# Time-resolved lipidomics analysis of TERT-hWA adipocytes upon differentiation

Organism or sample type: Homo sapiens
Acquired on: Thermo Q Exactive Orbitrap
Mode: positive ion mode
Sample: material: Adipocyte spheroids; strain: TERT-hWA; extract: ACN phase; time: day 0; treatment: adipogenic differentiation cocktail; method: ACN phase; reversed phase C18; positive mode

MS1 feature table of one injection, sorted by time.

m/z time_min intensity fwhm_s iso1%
402.358 29.49 6.1e4 34 -
497.425 29.54 9.0e4 828 -
260.150 29.58 1.1e5 481 -
628.500 29.58 1.1e5 919 -
380.228 29.58 6.7e4 348 -
288.225 29.62 8.8e4 497 -
273.139 29.62 4.9e4 18 -
261.243 29.67 1.3e5 701 -
351.178 29.67 6.5e4 582 -
428.129 29.67 5.1e4 63 -
268.176 29.71 8.5e4 799 -
253.105 29.71 7.4e4 640 -
381.341 29.71 6.2e4 124 -
378.321 29.71 5.2e4 26 -
258.207 29.71 5.2e4 26 -
284.331 29.71 5.2e4 50 -
292.176 29.71 5.0e4 21 -
307.190 29.71 4.8e4 16 -
260.186 29.76 1.6e5 749 -
658.511 29.76 1.4e5 1084 -
251.163 29.76 1.1e5 762 -
476.419 29.76 6.2e4 84 -
357.204 29.76 5.0e4 24 -
346.032 29.80 6.8e4 121 -
498.401 29.80 6.4e4 182 -
329.158 29.84 1.6e5 804 -
414.313 29.84 1.6e5 550 -
395.357 29.84 1.4e5 866 -
276.217 29.84 7.9e4 863 -
305.246 29.84 7.4e4 111 -
339.178 29.84 6.4e4 433 -
563.822 29.84 5.6e4 113 -
628.193 29.84 5.1e4 16 -
427.847 29.93 8.1e4 682 -
405.264 29.93 6.1e4 29 -
267.269 29.93 6.1e4 259 -
555.177 29.93 5.9e4 47 -
319.284 29.93 5.8e4 40 -
279.143 29.93 5.7e4 24 -
309.228 29.98 1.3e5 956 -
